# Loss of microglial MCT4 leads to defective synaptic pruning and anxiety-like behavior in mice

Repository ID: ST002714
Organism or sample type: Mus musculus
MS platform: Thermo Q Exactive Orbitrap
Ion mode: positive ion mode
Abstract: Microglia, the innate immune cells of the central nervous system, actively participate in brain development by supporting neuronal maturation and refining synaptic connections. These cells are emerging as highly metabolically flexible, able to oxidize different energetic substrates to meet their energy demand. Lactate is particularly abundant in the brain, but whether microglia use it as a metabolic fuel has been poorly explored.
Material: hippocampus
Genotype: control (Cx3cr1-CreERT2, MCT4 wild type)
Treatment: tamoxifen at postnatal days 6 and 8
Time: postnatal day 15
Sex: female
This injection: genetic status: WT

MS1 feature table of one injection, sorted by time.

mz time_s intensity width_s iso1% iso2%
94.045 103 4.7e5 10 - -
314.181 103 3.8e5 1 - -
68.993 103 3.4e5 5 - -
181.988 103 3.0e5 8 - -
305.157 103 2.8e5 1 - -
154.996 103 2.4e5 3 - -
102.533 103 2.0e5 9 - -
355.876 103 1.3e5 5 - -
231.171 103 1.3e5 1 - -
331.914 103 1.2e5 10 - -
222.149 103 1.1e5 1 - -
148.112 103 8.6e4 3 - -
135.003 103 8.5e4 7 - -
155.000 103 6.3e4 13 - -
127.967 103 5.8e4 10 - -
201.991 103 5.6e4 10 - -
116.524 103 5.3e4 3 - -
113.007 103 4.7e4 3 - -
315.942 103 4.5e4 9 - -
97.040 103 4.4e4 59 - -
164.136 103 4.4e4 29 - -
111.055 103 4.2e4 4 - -
212.945 103 4.2e4 2 - -
200.996 104 4.6e5 8 - -
542.654 104 4.4e5 2 63 -
358.207 104 4.0e5 1 - -
651.586 104 2.6e5 2 - -
312.943 104 2.6e5 3 - -
654.184 104 2.4e5 2 - -
154.984 104 2.3e5 9 - -
155.987 104 2.0e5 10 - -
122.097 104 1.9e5 6 - -
174.954 104 1.6e5 8 - -
545.488 104 1.5e5 2 - -
229.137 104 1.5e5 2 - -
183.985 104 1.4e5 3 - -
136.112 104 1.4e5 10 - -
100.076 104 9.7e4 6 - -
817.728 104 7.8e4 2 - -
95.044 104 7.1e4 10 - -
120.081 104 6.9e4 4 - -
329.918 104 5.9e4 8 - -
327.217 104 5.3e4 2 - -
154.979 104 4.9e4 10 - -
130.068 104 4.7e4 2 - -
77.043 104 4.7e4 56 - -
199.001 104 4.6e4 7 - -
132.987 104 4.5e4 11 - -
190.993 104 4.0e4 5 - -
169.978 104 5.2e5 10 - -
651.386 104 4.3e5 2 - -
171.149 104 4.2e5 70 - -
141.983 104 3.2e5 30 - -
542.487 104 3.2e5 2 152 -
650.784 104 3.1e5 2 46 -
154.985 104 2.8e5 8 - -
88.509 104 2.7e5 6 - -
545.320 104 2.5e5 2 56 -
813.479 104 2.3e5 2 75 -
654.384 104 1.7e5 2 - -
135.102 104 1.4e5 1 - -
654.585 104 1.4e5 2 - -
813.229 104 1.4e5 1 155 -
653.982 104 1.1e5 2 - -
103.032 104 1.1e5 5 - -
89.060 104 7.0e4 8 - -
143.981 104 5.3e4 9 - -
126.990 104 4.9e4 3 - -
132.957 104 4.4e4 22 - -
167.118 104 4.4e4 2 - -
224.996 104 3.9e4 5 - -
402.233 104 3.0e5 1 - -
225.110 104 1.8e5 2 - -
140.021 104 1.5e5 8 - -
90.507 104 1.5e5 11 - -
111.023 104 1.3e5 2 - -
167.107 104 9.9e4 5 - -
103.955 104 9.9e4 8 - -
99.081 104 8.9e4 9 - -
112.520 104 7.6e4 3 - -
157.086 104 4.8e4 9 - -
121.101 104 4.6e4 56 - -
162.128 104 4.5e4 4 - -
327.881 104 4.2e4 4 - -
110.016 105 2.8e5 6 - -
520.333 105 1.4e5 1 - -
110.025 105 1.4e5 11 - -
285.266 105 7.4e4 3 - -
135.992 105 6.9e4 9 - -
164.144 105 6.4e4 5 - -
100.051 105 5.4e4 15 - -
132.048 105 5.2e4 33 - -
137.096 105 4.9e4 32 - -
318.887 105 4.0e4 10 - -
83.517 105 3.9e4 6 - -
114.091 105 4.3e5 3 - -
104.030 105 2.8e5 9 - -
190.090 105 9.1e4 2 - -
91.006 105 3.5e5 5 - -
124.087 106 1.5e5 8 - -
91.505 106 7.5e4 7 - -
140.068 106 4.3e4 7 - -
173.030 106 4.1e4 7 - -
215.010 106 3.6e4 4 - -
141.014 106 3.5e4 4 - -
197.118 106 2.5e4 5 - -
208.039 106 4.9e5 8 - -
328.915 106 4.9e5 8 - -
153.994 106 4.7e5 8 - -
176.144 106 3.9e5 4 16 -
68.993 106 3.8e5 5 - -
223.988 106 3.6e5 10 - -
158.986 106 3.0e5 9 - -
90.008 106 3.0e5 9 - -
109.524 106 2.6e5 9 - -
212.012 106 2.5e5 5 - -
167.999 106 2.2e5 10 - -
97.969 106 2.1e5 27 - -
170.118 106 2.0e5 1 - -
149.024 106 1.3e5 3 - -
188.128 106 1.3e5 1 - -
215.125 106 1.2e5 1 - -
180.100 106 1.1e5 2 - -
174.999 106 1.1e5 6 - -
157.006 106 1.1e5 6 - -
158.118 106 1.1e5 1 - -
143.011 106 9.5e4 8 - -
145.036 106 8.9e4 7 - -
142.123 106 8.5e4 1 - -
137.000 106 8.5e4 9 - -
223.094 106 8.5e4 1 - -
251.125 106 8.0e4 2 - -
125.096 106 6.2e4 24 - -
124.957 106 5.6e4 8 - -
234.170 106 4.5e4 5 - -
160.984 106 4.4e4 8 - -
73.532 106 3.8e4 5 - -
119.037 106 3.7e4 3 - -
123.049 106 3.5e5 7 - -
212.143 106 3.4e5 73 - -
113.071 106 3.3e5 17 - -
239.175 106 2.9e5 3 16 -
185.115 106 2.6e5 7 - -
195.994 106 1.8e5 11 - -
113.017 106 1.3e5 9 - -
118.032 106 1.2e5 3 - -
89.008 106 9.6e4 8 - -
124.544 106 8.7e4 5 - -
119.025 106 8.7e4 8 - -
94.065 106 7.8e4 9 - -
326.920 106 7.0e4 6 - -
94.546 106 6.6e4 8 - -
114.055 106 6.4e4 12 - -
119.523 106 6.2e4 7 - -
222.017 106 6.1e4 6 - -
169.123 106 6.1e4 32 - -
174.128 106 6.0e4 5 - -
123.046 106 6.0e4 6 - -
165.983 106 5.9e4 10 - -
105.954 106 5.5e4 7 - -
181.123 106 5.4e4 62 - -
132.035 106 5.3e4 4 - -
211.133 106 5.2e4 6 - -
250.973 106 4.9e4 1 - -
172.153 106 4.6e4 12 - -
165.091 106 4.5e4 4 - -
70.493 106 4.3e4 7 - -
162.575 106 3.6e4 3 - -
102.091 107 2.9e5 2 - -
215.979 107 2.1e5 2 21 -
304.212 107 1.3e5 1 - -
260.185 107 1.2e5 1 - -
125.071 107 9.8e4 11 - -
178.159 107 8.7e4 4 - -
124.039 107 8.1e4 41 - -
127.023 107 4.2e4 6 - -
223.142 107 2.1e5 1 - -
169.006 107 4.7e4 11 - -
129.959 107 3.6e4 4 - -
98.071 107 3.4e4 3 - -
180.045 107 4.3e5 6 - -
213.983 107 3.1e5 8 - -
89.506 107 2.7e5 4 - -
194.022 107 2.4e5 6 - -
197.021 107 2.4e5 6 - -
181.015 107 2.3e5 8 - -
171.100 107 2.0e5 6 - -
227.010 107 1.5e5 6 - -
183.020 107 9.2e4 5 - -
198.017 107 9.0e4 7 - -
156.994 107 8.8e4 6 - -
202.126 107 8.3e4 3 - -
179.014 107 7.5e4 8 - -
150.996 107 6.0e4 13 - -
129.536 107 5.4e4 9 - -
309.167 107 4.6e4 1 - -
200.013 107 4.6e4 8 - -
247.167 107 4.3e4 8 - -
228.007 107 4.1e4 2 - -
190.159 107 3.8e4 4 - -
